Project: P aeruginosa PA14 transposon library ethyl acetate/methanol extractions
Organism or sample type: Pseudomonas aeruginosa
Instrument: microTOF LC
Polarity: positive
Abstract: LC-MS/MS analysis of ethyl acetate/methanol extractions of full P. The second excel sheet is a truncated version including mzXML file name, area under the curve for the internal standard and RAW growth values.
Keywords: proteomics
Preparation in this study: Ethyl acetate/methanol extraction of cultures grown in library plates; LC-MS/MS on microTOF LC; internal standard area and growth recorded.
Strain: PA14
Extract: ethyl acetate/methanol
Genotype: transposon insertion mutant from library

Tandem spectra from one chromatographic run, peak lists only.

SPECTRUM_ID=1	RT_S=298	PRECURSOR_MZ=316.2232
m/z	intensidad
316.227	1.000
314.210	0.536
175.062	0.330
159.068	0.314
188.071	0.162
162.054	0.102
172.074	0.087
146.060	0.076
158.056	0.053
174.056	0.047
186.080	0.045
176.068	0.040
189.075	0.033
200.104	0.030
298.215	0.026
184.071	0.023
198.095	0.023
216.100	0.020
$$$$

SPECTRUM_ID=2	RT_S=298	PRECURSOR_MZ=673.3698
m/z	intensidad
673.379	1.000
381.261	0.617
315.105	0.433
527.319	0.393
503.252	0.354
504.242	0.170
169.046	0.162
382.264	0.160
211.127	0.152
357.165	0.121
333.108	0.097
380.413	0.089
316.113	0.085
212.135	0.077
537.223	0.073
322.094	0.065
300.140	0.063
263.023	0.061
$$$$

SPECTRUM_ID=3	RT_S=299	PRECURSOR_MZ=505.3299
m/z	intensidad
153.127	1.000
171.139	0.525
135.114	0.164
111.110	0.103
154.127	0.103
107.083	0.101
189.149	0.097
153.032	0.072
268.082	0.069
143.098	0.063
326.824	0.060
328.128	0.056
83.035	0.052
263.106	0.049
83.086	0.045
112.088	0.042
503.341	0.042
235.178	0.038
$$$$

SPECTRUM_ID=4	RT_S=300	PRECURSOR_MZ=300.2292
m/z	intensidad
300.233	1.000
298.216	0.497
159.067	0.358
172.074	0.201
184.075	0.178
185.082	0.121
186.088	0.058
160.071	0.045
168.082	0.038
173.077	0.037
198.091	0.021
$$$$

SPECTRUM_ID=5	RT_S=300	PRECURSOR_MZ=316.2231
m/z	intensidad
314.210	1.000
316.227	0.890
175.063	0.409
159.069	0.279
188.069	0.247
146.060	0.146
189.074	0.119
172.074	0.119
174.056	0.111
162.054	0.086
298.211	0.076
202.089	0.062
176.069	0.059
186.066	0.048
160.070	0.044
198.092	0.044
296.199	0.037
147.069	0.037
$$$$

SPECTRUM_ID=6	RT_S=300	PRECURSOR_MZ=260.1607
m/z	intensidad
260.164	1.000
175.060	0.481
189.078	0.203
146.058	0.152
159.064	0.095
188.067	0.091
182.088	0.080
135.115	0.074
186.053	0.068
176.064	0.063
147.067	0.059
187.055	0.053
202.082	0.049
258.156	0.042
$$$$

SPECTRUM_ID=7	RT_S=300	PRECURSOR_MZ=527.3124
m/z	intensidad
527.316	1.000
357.192	0.557
211.127	0.298
381.257	0.252
286.184	0.154
447.091	0.111
465.141	0.111
416.227	0.098
270.183	0.092
158.994	0.086
279.152	0.083
358.181	0.083
229.127	0.074
266.289	0.071
316.217	0.071
339.188	0.071
171.137	0.068
245.123	0.068
$$$$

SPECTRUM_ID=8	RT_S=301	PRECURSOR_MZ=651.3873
m/z	intensidad
171.136	1.000
153.129	0.723
172.139	0.221
135.116	0.219
239.092	0.165
154.131	0.160
153.054	0.120
111.046	0.087
257.101	0.080
109.099	0.071
293.126	0.063
171.061	0.060
147.065	0.059
183.062	0.056
275.107	0.051
165.088	0.048
193.087	0.048
85.026	0.045
$$$$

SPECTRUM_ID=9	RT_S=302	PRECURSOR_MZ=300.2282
m/z	intensidad
300.231	1.000
298.217	0.455
159.067	0.319
184.073	0.185
172.075	0.157
185.080	0.128
186.092	0.043
169.083	0.026
187.089	0.022
198.090	0.018
173.081	0.016
146.056	0.014
$$$$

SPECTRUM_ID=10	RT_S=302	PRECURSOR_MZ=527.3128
m/z	intensidad
527.317	1.000
381.258	0.596
211.128	0.472
357.194	0.243
169.047	0.110
382.260	0.101
229.136	0.076
221.027	0.067
286.170	0.065
260.167	0.063
187.050	0.061
236.175	0.058
193.114	0.056
289.133	0.054
415.251	0.054
337.663	0.047
321.007	0.045
525.284	0.045
$$$$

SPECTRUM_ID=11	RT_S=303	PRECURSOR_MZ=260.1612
m/z	intensidad
260.163	1.000
175.060	0.477
146.057	0.243
159.065	0.133
258.148	0.128
176.070	0.127
188.069	0.122
147.071	0.083
190.079	0.063
177.057	0.060
189.078	0.057
186.056	0.053
148.070	0.045
130.065	0.038
120.046	0.037
132.043	0.037
$$$$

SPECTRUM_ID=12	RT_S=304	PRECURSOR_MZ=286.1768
m/z	intensidad
286.178	1.000
186.054	0.665
175.062	0.421
188.072	0.184
146.058	0.106
147.067	0.089
174.058	0.080
201.077	0.079
187.055	0.057
176.066	0.054
202.084	0.044
200.068	0.039
198.088	0.033
185.079	0.021
$$$$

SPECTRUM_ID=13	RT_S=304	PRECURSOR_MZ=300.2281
m/z	intensidad
300.230	1.000
298.215	0.537
159.068	0.285
184.074	0.189
172.076	0.150
185.079	0.088
160.071	0.067
175.063	0.059
186.085	0.052
158.060	0.031
173.076	0.027
168.088	0.026
228.139	0.025
146.090	0.024
210.865	0.022
188.068	0.021
198.100	0.020
242.148	0.019
$$$$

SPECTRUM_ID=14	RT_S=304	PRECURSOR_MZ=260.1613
m/z	intensidad
260.164	1.000
175.063	0.599
147.065	0.199
188.069	0.160
258.149	0.122
176.069	0.119
212.070	0.066
186.050	0.054
202.119	0.051
144.083	0.049
162.047	0.042
146.052	0.041
$$$$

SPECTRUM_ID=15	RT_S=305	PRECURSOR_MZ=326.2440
m/z	intensidad
159.067	1.000
324.229	0.802
172.075	0.771
198.090	0.629
184.071	0.530
200.102	0.380
199.101	0.356
180.047	0.293
190.033	0.293
183.074	0.194
186.075	0.190
212.107	0.138
128.052	0.134
147.067	0.134
171.104	0.126
196.074	0.123
226.117	0.123
202.118	0.119
$$$$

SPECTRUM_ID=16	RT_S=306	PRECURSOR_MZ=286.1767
m/z	intensidad
186.055	1.000
175.063	0.791
188.071	0.358
202.084	0.139
200.073	0.116
174.053	0.112
147.062	0.101
187.055	0.085
146.061	0.074
176.069	0.058
189.076	0.057
214.082	0.048
159.062	0.044
201.083	0.043
216.091	0.040
184.077	0.037
172.072	0.034
132.043	0.032
$$$$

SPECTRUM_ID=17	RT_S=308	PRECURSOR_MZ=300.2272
m/z	intensidad
300.231	1.000
298.216	0.503
159.065	0.349
172.075	0.305
184.075	0.174
173.079	0.130
185.086	0.119
198.087	0.059
186.090	0.059
184.185	0.046
174.055	0.037
72.041	0.036
298.010	0.031
144.063	0.030
143.075	0.028
160.070	0.026
171.054	0.026
183.096	0.026
$$$$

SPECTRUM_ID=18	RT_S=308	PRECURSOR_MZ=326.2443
m/z	intensidad
326.245	1.000
324.231	0.498
172.075	0.261
198.091	0.164
159.067	0.157
184.077	0.153
186.091	0.104
183.066	0.073
160.071	0.072
173.080	0.059
210.096	0.038
225.109	0.037
199.093	0.036
185.078	0.034
145.056	0.031
168.077	0.030
211.097	0.030
298.195	0.027
$$$$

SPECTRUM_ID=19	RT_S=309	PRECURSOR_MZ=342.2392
m/z	intensidad
342.242	1.000
159.068	0.246
324.229	0.160
172.078	0.112
200.102	0.083
160.069	0.081
186.088	0.070
175.062	0.050
198.092	0.044
340.225	0.042
158.059	0.038
229.146	0.032
176.067	0.030
210.092	0.029
179.125	0.028
241.138	0.026
323.227	0.026
119.070	0.025
$$$$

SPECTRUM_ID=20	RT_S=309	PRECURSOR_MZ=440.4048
m/z	intensidad
340.321	1.000
283.265	0.925
341.321	0.370
300.292	0.322
440.408	0.279
284.266	0.250
85.063	0.192
355.666	0.146
301.293	0.133
306.121	0.133
84.042	0.123
239.242	0.117
245.094	0.101
211.125	0.097
232.166	0.097
229.156	0.094
173.018	0.088
326.294	0.088
$$$$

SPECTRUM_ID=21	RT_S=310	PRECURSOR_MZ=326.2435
m/z	intensidad
172.076	1.000
324.233	0.923
159.068	0.613
198.091	0.403
184.075	0.338
173.079	0.304
185.082	0.222
160.071	0.117
180.050	0.115
224.111	0.093
199.098	0.090
145.056	0.087
183.074	0.084
190.035	0.084
212.098	0.066
225.109	0.066
197.085	0.059
146.025	0.048
$$$$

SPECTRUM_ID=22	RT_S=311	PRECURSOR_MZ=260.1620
m/z	intensidad
260.163	1.000
175.063	0.850
147.067	0.237
258.156	0.190
189.072	0.165
176.065	0.120
186.058	0.107
156.083	0.070
159.072	0.066
199.103	0.062
118.078	0.053
146.051	0.045
188.072	0.043
216.071	0.043
105.036	0.038
$$$$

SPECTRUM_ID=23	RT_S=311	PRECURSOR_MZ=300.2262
m/z	intensidad
300.230	1.000
298.217	0.385
159.065	0.215
184.074	0.134
185.081	0.119
173.080	0.116
160.073	0.096
186.082	0.085
245.114	0.067
172.072	0.056
189.035	0.052
163.055	0.051
168.074	0.045
175.070	0.045
257.143	0.043
263.116	0.043
95.087	0.042
145.056	0.042
$$$$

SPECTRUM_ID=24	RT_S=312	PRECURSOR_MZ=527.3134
m/z	intensidad
527.321	1.000
211.129	0.511
381.258	0.487
357.187	0.392
382.265	0.080
187.056	0.068
245.106	0.062
525.284	0.059
158.994	0.056
281.114	0.054
185.085	0.051
265.115	0.050
358.187	0.046
263.012	0.044
246.029	0.041
270.136	0.041
383.279	0.037
436.707	0.037
$$$$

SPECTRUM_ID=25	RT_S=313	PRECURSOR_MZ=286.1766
m/z	intensidad
286.179	1.000
186.054	0.827
175.062	0.685
188.069	0.196
147.066	0.132
146.057	0.085
201.075	0.074
202.086	0.073
133.048	0.070
184.074	0.067
174.055	0.065
214.088	0.057
187.055	0.052
200.068	0.046
144.083	0.042
158.055	0.038
176.071	0.038
189.069	0.037
$$$$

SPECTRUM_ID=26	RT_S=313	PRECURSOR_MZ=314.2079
m/z	intensidad
314.211	1.000
175.060	0.578
188.067	0.297
159.067	0.261
312.197	0.179
146.059	0.150
176.064	0.147
245.101	0.106
200.068	0.092
263.116	0.090
227.098	0.085
139.010	0.084
246.115	0.079
162.055	0.078
161.018	0.076
216.108	0.076
184.083	0.070
222.109	0.063
$$$$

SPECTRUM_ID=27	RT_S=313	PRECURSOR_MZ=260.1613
m/z	intensidad
260.163	1.000
175.062	0.545
176.063	0.209
188.073	0.196
186.057	0.164
147.067	0.097
146.056	0.084
202.091	0.082
258.150	0.067
159.075	0.065
189.078	0.054
230.160	0.054
118.924	0.047
$$$$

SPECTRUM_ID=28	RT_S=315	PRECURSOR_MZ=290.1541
m/z	intensidad
288.196	1.000
175.061	0.252
147.066	0.097
188.068	0.088
245.100	0.079
219.171	0.063
189.078	0.044
71.049	0.042
146.056	0.042
176.059	0.036
287.183	0.036
263.118	0.035
$$$$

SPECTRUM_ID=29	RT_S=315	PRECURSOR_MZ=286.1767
m/z	intensidad
286.180	1.000
186.054	0.501
175.063	0.455
188.070	0.178
174.052	0.093
202.085	0.082
200.074	0.078
176.068	0.078
147.070	0.063
201.076	0.056
146.059	0.054
284.326	0.036
166.187	0.031
160.054	0.029
187.057	0.027
212.116	0.027
189.078	0.026
172.075	0.025
$$$$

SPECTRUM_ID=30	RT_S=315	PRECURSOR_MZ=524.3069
m/z	intensidad
381.260	1.000
357.185	0.958
211.132	0.709
415.226	0.239
305.129	0.212
263.116	0.206
203.016	0.203
287.117	0.203
391.168	0.200
153.130	0.197
135.122	0.191
71.049	0.173
171.132	0.142
245.103	0.133
330.128	0.124
358.173	0.121
177.007	0.118
263.042	0.118
$$$$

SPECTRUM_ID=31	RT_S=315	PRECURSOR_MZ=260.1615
m/z	intensidad
260.162	1.000
175.064	0.452
188.073	0.087
146.056	0.067
214.154	0.060
189.069	0.057
191.082	0.057
147.068	0.050
176.066	0.050
186.049	0.050
172.081	0.048
177.083	0.043
174.026	0.037
258.152	0.032
$$$$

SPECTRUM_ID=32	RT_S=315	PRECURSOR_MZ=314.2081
m/z	intensidad
245.107	1.000
188.070	0.521
263.115	0.508
186.052	0.477
209.081	0.474
175.060	0.279
221.109	0.216
227.090	0.203
202.088	0.161
149.021	0.154
85.027	0.148
159.069	0.148
246.102	0.141
264.122	0.141
215.098	0.130
225.102	0.125
213.046	0.120
98.973	0.117
$$$$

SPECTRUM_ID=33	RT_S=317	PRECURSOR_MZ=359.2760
m/z	intensidad
153.125	1.000
135.118	0.491
109.104	0.309
93.067	0.291
95.087	0.162
97.066	0.162
154.132	0.142
111.078	0.134
171.138	0.132
81.071	0.124
107.083	0.119
115.077	0.119
77.042	0.096
69.080	0.081
83.088	0.081
229.150	0.073
79.058	0.071
232.128	0.063
$$$$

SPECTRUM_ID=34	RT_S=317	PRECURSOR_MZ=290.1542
m/z	intensidad
288.195	1.000
175.062	0.430
245.102	0.096
176.068	0.090
263.113	0.068
188.073	0.063
159.067	0.051
146.059	0.046
177.066	0.044
185.025	0.037
147.068	0.033
162.055	0.031
187.050	0.030
$$$$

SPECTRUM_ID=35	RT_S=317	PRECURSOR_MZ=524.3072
m/z	intensidad
381.257	1.000
357.186	0.787
211.131	0.681
153.126	0.413
171.135	0.227
263.117	0.206
409.163	0.181
305.128	0.170
203.023	0.159
203.098	0.152
287.115	0.148
329.130	0.146
169.049	0.139
177.001	0.139
85.030	0.132
331.138	0.130
245.100	0.126
263.048	0.123
$$$$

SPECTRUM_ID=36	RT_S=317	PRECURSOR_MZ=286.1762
m/z	intensidad
286.180	1.000
175.062	0.386
186.055	0.384
146.058	0.160
188.072	0.141
159.067	0.085
176.064	0.060
174.057	0.051
200.070	0.046
147.064	0.044
202.085	0.041
160.017	0.027
187.058	0.027
195.103	0.026
191.079	0.026
284.330	0.024
258.177	0.023
199.067	0.022
$$$$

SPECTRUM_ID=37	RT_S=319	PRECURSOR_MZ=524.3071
m/z	intensidad
381.260	1.000
211.129	0.706
357.185	0.530
153.127	0.315
245.099	0.270
171.136	0.228
415.236	0.191
263.103	0.164
203.019	0.159
433.237	0.149
331.140	0.145
317.131	0.140
305.125	0.130
221.027	0.111
227.095	0.111
245.031	0.105
427.182	0.099
287.112	0.098
$$$$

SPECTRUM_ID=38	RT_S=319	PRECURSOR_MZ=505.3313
m/z	intensidad
153.127	1.000
171.138	0.486
135.116	0.340
154.129	0.101
172.141	0.065
83.086	0.052
111.116	0.050
111.078	0.033
93.070	0.033
181.156	0.031
$$$$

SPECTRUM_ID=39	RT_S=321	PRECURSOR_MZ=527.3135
m/z	intensidad
527.317	1.000
211.128	0.817
357.185	0.793
381.257	0.713
358.196	0.156
382.267	0.140
415.239	0.098
409.161	0.071
169.047	0.069
153.118	0.053
281.086	0.051
509.683	0.046
255.123	0.044
187.055	0.039
244.166	0.038
329.132	0.038
391.141	0.038
129.057	0.037
$$$$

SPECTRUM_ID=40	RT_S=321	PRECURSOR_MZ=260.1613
m/z	intensidad
260.162	1.000
175.064	0.305
147.067	0.104
186.051	0.079
168.082	0.056
192.061	0.056
187.094	0.048
188.063	0.048
190.070	0.048
177.058	0.046
146.056	0.044
159.067	0.044
189.078	0.044
130.044	0.040
176.058	0.038
$$$$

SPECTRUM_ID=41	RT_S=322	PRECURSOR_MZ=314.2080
m/z	intensidad
314.212	1.000
245.105	0.437
227.091	0.376
263.123	0.273
312.190	0.240
175.060	0.237
188.069	0.220
203.025	0.195
170.103	0.187
189.073	0.170
146.056	0.164
172.072	0.148
312.360	0.148
203.089	0.136
134.996	0.123
133.033	0.117
153.044	0.106
221.083	0.106
$$$$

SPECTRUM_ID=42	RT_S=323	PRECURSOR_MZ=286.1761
m/z	intensidad
186.053	1.000
175.065	0.574
188.070	0.246
202.073	0.148
200.068	0.147
146.058	0.133
176.071	0.122
147.064	0.087
201.079	0.084
228.095	0.068
245.043	0.063
116.022	0.061
198.087	0.056
271.105	0.056
214.089	0.054
105.069	0.052
187.057	0.052
236.185	0.052
$$$$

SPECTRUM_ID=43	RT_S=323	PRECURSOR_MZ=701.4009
m/z	intensidad
701.407	1.000
315.101	0.511
409.289	0.469
555.352	0.282
211.133	0.139
357.193	0.134
410.294	0.128
503.245	0.119
212.135	0.072
531.277	0.064
245.033	0.063
239.151	0.061
185.016	0.060
316.111	0.058
281.135	0.057
537.239	0.055
221.038	0.054
372.177	0.052
$$$$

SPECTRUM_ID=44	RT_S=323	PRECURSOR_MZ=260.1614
m/z	intensidad
260.163	1.000
175.060	0.626
188.070	0.159
147.068	0.143
146.052	0.122
258.142	0.078
200.096	0.070
130.058	0.066
189.069	0.066
135.819	0.062
201.086	0.060
118.070	0.058
172.064	0.058
159.067	0.044
176.065	0.044
214.117	0.042
164.033	0.040
133.041	0.038
$$$$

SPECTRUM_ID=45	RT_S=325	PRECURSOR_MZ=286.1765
m/z	intensidad
286.179	1.000
175.061	0.568
186.054	0.498
188.071	0.176
187.059	0.157
146.063	0.137
200.071	0.092
174.056	0.088
189.069	0.065
184.072	0.060
159.067	0.055
202.084	0.054
147.065	0.053
176.062	0.047
172.072	0.045
162.055	0.042
247.133	0.041
201.078	0.040
$$$$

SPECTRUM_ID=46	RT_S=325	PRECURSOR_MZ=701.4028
m/z	intensidad
701.406	1.000
409.290	0.488
315.106	0.479
555.350	0.336
503.246	0.222
589.330	0.142
245.103	0.127
531.261	0.114
153.134	0.108
169.053	0.108
391.078	0.102
411.144	0.102
410.286	0.096
211.124	0.093
422.308	0.089
129.053	0.086
477.178	0.086
504.249	0.086
$$$$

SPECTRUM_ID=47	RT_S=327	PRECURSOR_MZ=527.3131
m/z	intensidad
527.317	1.000
211.128	0.678
381.266	0.631
357.191	0.491
169.044	0.272
187.056	0.209
382.263	0.203
135.115	0.131
290.152	0.112
176.998	0.109
212.133	0.103
353.121	0.103
293.299	0.100
313.119	0.094
186.092	0.091
368.265	0.091
384.163	0.091
358.187	0.088
$$$$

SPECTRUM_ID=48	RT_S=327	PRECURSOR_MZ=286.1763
m/z	intensidad
175.060	1.000
286.178	0.985
186.054	0.946
202.082	0.212
187.056	0.150
176.071	0.145
147.070	0.117
188.073	0.113
200.074	0.109
174.053	0.102
201.077	0.100
272.156	0.071
189.085	0.069
212.915	0.064
132.043	0.061
159.059	0.061
137.145	0.056
158.067	0.056
$$$$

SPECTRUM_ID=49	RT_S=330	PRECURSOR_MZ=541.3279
m/z	intensidad
541.333	1.000
395.273	0.224
211.127	0.190
371.206	0.123
396.281	0.112
225.146	0.109
183.105	0.104
340.330	0.098
404.477	0.098
130.997	0.092
221.094	0.092
357.178	0.092
283.149	0.087
169.034	0.078
203.044	0.076
400.194	0.076
85.026	0.070
209.119	0.070
$$$$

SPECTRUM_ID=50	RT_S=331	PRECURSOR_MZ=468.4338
m/z	intensidad
368.351	1.000
311.293	0.658
468.441	0.478
102.092	0.320
328.324	0.213
369.360	0.132
243.112	0.079
246.033	0.079
199.976	0.071
235.109	0.071
222.185	0.069
329.324	0.067
370.350	0.063
411.390	0.063
85.061	0.059
383.152	0.057
324.718	0.053
233.109	0.051
$$$$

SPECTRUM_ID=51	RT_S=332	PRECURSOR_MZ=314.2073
m/z	intensidad
188.070	1.000
175.063	0.709
146.058	0.555
245.111	0.329
211.106	0.263
272.199	0.263
147.070	0.256
210.088	0.256
312.359	0.256
176.058	0.241
312.193	0.241
274.116	0.219
107.071	0.204
145.033	0.204
158.056	0.204
213.083	0.190
296.199	0.182
183.070	0.161
$$$$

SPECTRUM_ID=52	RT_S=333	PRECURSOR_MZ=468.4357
m/z	intensidad
368.353	1.000
311.296	0.434
468.438	0.228
328.318	0.161
369.355	0.090
312.294	0.087
111.118	0.066
102.088	0.059
412.386	0.050
123.117	0.045
85.067	0.041
97.099	0.035
365.116	0.032
$$$$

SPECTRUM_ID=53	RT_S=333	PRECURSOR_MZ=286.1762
m/z	intensidad
186.054	1.000
175.063	0.648
188.067	0.371
146.059	0.358
202.079	0.208
187.058	0.204
159.069	0.199
174.056	0.183
201.077	0.163
268.165	0.145
189.073	0.134
200.076	0.098
214.089	0.096
161.034	0.083
227.114	0.081
93.053	0.078
232.740	0.076
198.088	0.072
$$$$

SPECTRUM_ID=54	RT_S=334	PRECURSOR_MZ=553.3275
m/z	intensidad
407.277	1.000
553.332	0.876
211.130	0.640
357.190	0.601
340.322	0.314
408.284	0.191
339.105	0.170
550.622	0.148
187.055	0.145
244.126	0.131
409.298	0.131
297.216	0.124
263.043	0.120
366.420	0.117
124.991	0.113
358.176	0.113
197.120	0.110
102.089	0.106
$$$$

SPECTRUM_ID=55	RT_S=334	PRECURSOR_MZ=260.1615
m/z	intensidad
260.164	1.000
175.060	0.550
146.064	0.145
147.065	0.135
186.053	0.134
176.065	0.115
104.052	0.063
184.057	0.061
245.103	0.057
161.050	0.055
93.078	0.053
174.093	0.052
159.059	0.048
162.055	0.046
227.095	0.044
188.078	0.042
173.077	0.040
130.065	0.036
$$$$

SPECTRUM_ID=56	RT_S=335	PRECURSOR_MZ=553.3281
m/z	intensidad
553.335	1.000
407.273	0.735
357.187	0.479
211.131	0.286
408.280	0.252
212.133	0.115
358.186	0.102
176.998	0.086
203.016	0.077
271.123	0.068
340.320	0.067
169.045	0.066
331.150	0.061
263.047	0.060
187.056	0.056
366.334	0.055
221.108	0.050
409.280	0.050
$$$$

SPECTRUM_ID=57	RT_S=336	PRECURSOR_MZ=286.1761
m/z	intensidad
286.180	1.000
186.054	0.664
175.062	0.433
201.077	0.227
188.068	0.206
174.056	0.151
176.073	0.150
147.069	0.139
200.070	0.106
214.084	0.104
187.059	0.086
146.063	0.077
189.078	0.074
202.086	0.069
192.131	0.063
130.065	0.062
162.185	0.058
284.329	0.056
$$$$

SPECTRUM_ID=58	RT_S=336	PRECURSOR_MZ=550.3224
m/z	intensidad
407.276	1.000
357.190	0.922
211.128	0.809
329.129	0.195
287.111	0.160
185.007	0.156
263.049	0.156
179.136	0.152
317.130	0.152
207.023	0.148
237.146	0.148
305.120	0.141
129.049	0.137
177.008	0.137
253.101	0.137
349.155	0.137
209.036	0.129
263.150	0.121
$$$$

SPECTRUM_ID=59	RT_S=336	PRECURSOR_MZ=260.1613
m/z	intensidad
260.163	1.000
175.062	0.706
147.064	0.128
186.052	0.118
258.140	0.112
176.063	0.091
146.059	0.080
229.088	0.071
162.052	0.068
187.059	0.066
148.081	0.059
189.078	0.055
177.040	0.052
217.055	0.048
245.103	0.046
220.175	0.043
$$$$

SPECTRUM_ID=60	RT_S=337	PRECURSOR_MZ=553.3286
m/z	intensidad
553.336	1.000
407.281	0.568
211.129	0.506
357.187	0.394
408.273	0.235
409.297	0.145
245.099	0.126
187.050	0.119
169.045	0.109
253.135	0.086
437.213	0.083
340.311	0.078
174.051	0.076
185.128	0.076
358.178	0.076
237.149	0.074
283.264	0.074
212.135	0.069
$$$$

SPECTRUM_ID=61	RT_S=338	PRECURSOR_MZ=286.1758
m/z	intensidad
175.062	1.000
186.053	0.788
146.058	0.314
188.071	0.242
176.070	0.223
189.073	0.161
200.064	0.161
198.097	0.151
202.085	0.118
184.072	0.097
213.101	0.097
284.342	0.083
147.067	0.081
222.261	0.081
172.072	0.078
167.059	0.075
190.079	0.075
174.057	0.073
$$$$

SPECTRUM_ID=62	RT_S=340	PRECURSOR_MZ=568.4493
m/z	intensidad
368.354	1.000
311.292	0.373
369.357	0.189
102.092	0.147
568.456	0.125
284.190	0.079
123.132	0.059
183.148	0.058
85.102	0.053
153.118	0.053
216.099	0.053
407.058	0.051
312.049	0.046
525.314	0.046
124.123	0.045
211.134	0.043
268.040	0.043
174.059	0.042
$$$$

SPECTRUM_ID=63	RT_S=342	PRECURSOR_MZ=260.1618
m/z	intensidad
260.163	1.000
175.061	0.579
245.103	0.200
147.063	0.188
146.064	0.160
176.062	0.102
189.061	0.102
186.055	0.080
258.135	0.069
207.051	0.064
221.065	0.060
185.082	0.055
134.057	0.053
161.042	0.053
200.112	0.053
227.095	0.049
148.073	0.047
162.055	0.044
$$$$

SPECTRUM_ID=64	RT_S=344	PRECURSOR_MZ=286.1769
m/z	intensidad
286.178	1.000
175.065	0.487
186.055	0.440
188.070	0.270
146.062	0.198
200.068	0.118
202.085	0.115
174.055	0.100
201.075	0.091
189.074	0.081
147.064	0.076
183.070	0.072
176.058	0.070
172.079	0.066
187.056	0.066
159.083	0.054
214.083	0.052
284.308	0.052
$$$$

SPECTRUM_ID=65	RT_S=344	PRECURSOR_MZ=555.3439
m/z	intensidad
553.330	1.000
409.287	0.884
211.124	0.848
385.216	0.696
407.280	0.631
411.202	0.609
239.161	0.587
357.193	0.565
169.042	0.522
199.067	0.362
286.173	0.355
410.292	0.319
411.296	0.304
187.050	0.283
283.288	0.283
340.127	0.275
198.088	0.232
434.724	0.225
$$$$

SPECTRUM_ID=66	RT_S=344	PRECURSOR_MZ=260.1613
m/z	intensidad
260.164	1.000
175.058	0.477
186.054	0.122
147.067	0.110
173.077	0.108
189.080	0.103
176.063	0.098
149.044	0.093
202.082	0.086
224.280	0.081
188.077	0.078
245.103	0.078
203.062	0.073
217.140	0.073
174.127	0.068
197.998	0.068
200.066	0.066
146.058	0.054
$$$$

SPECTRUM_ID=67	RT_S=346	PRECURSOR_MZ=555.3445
m/z	intensidad
555.347	1.000
409.290	0.794
357.188	0.328
410.301	0.257
553.327	0.191
211.130	0.180
358.195	0.141
385.219	0.110
299.113	0.107
191.020	0.101
239.160	0.101
187.060	0.099
169.047	0.094
386.218	0.082
170.096	0.075
284.158	0.071
407.273	0.062
444.279	0.058
$$$$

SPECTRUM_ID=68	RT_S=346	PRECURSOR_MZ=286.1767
m/z	intensidad
286.178	1.000
186.053	0.661
188.072	0.480
175.065	0.448
200.070	0.239
187.061	0.220
201.069	0.135
146.061	0.130
202.091	0.078
162.055	0.076
176.067	0.074
203.917	0.072
184.072	0.067
215.079	0.063
147.051	0.061
93.053	0.059
159.069	0.052
213.074	0.052
$$$$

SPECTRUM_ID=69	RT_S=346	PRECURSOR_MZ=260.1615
m/z	intensidad
175.062	1.000
186.058	0.395
143.067	0.284
146.059	0.265
170.071	0.185
159.062	0.179
203.060	0.167
244.166	0.167
187.072	0.160
172.072	0.154
176.058	0.154
213.120	0.154
227.095	0.154
189.096	0.148
148.066	0.136
185.042	0.136
188.063	0.136
202.082	0.136
$$$$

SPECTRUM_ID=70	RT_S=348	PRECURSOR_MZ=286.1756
m/z	intensidad
286.178	1.000
186.055	0.775
175.063	0.696
147.064	0.116
202.091	0.114
187.059	0.089
188.069	0.086
174.054	0.085
142.063	0.075
200.069	0.068
176.068	0.054
198.093	0.054
146.061	0.051
177.075	0.045
259.140	0.045
267.164	0.044
158.056	0.041
192.070	0.041
$$$$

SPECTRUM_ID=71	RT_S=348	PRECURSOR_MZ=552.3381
m/z	intensidad
409.289	1.000
357.187	0.962
239.159	0.509
181.155	0.355
385.215	0.355
211.127	0.351
199.168	0.253
134.996	0.226
407.278	0.223
85.026	0.208
317.133	0.174
315.146	0.170
263.038	0.166
245.039	0.158
287.128	0.158
443.259	0.158
323.147	0.155
171.137	0.151
$$$$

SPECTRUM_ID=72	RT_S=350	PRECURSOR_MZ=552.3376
m/z	intensidad
357.186	1.000
409.291	0.962
211.131	0.858
385.216	0.359
305.130	0.338
245.101	0.279
263.042	0.252
187.058	0.241
375.159	0.214
408.280	0.190
116.986	0.169
203.014	0.162
271.127	0.159
273.134	0.159
239.159	0.148
396.288	0.145
304.672	0.138
231.128	0.135
$$$$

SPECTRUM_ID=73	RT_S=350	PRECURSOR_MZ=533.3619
m/z	intensidad
153.127	1.000
181.157	0.535
163.148	0.533
199.166	0.361
171.137	0.329
135.114	0.262
164.149	0.094
182.162	0.084
107.084	0.072
121.101	0.071
111.112	0.070
172.140	0.064
95.088	0.060
129.096	0.050
139.116	0.041
154.129	0.041
200.176	0.039
143.113	0.037
$$$$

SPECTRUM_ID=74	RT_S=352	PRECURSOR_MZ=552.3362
m/z	intensidad
409.288	1.000
357.189	0.831
211.129	0.494
287.120	0.344
291.152	0.288
385.208	0.262
296.166	0.250
85.032	0.213
281.125	0.213
305.129	0.206
245.034	0.188
221.094	0.181
410.292	0.181
442.252	0.181
172.139	0.175
181.155	0.175
196.092	0.175
207.014	0.169
$$$$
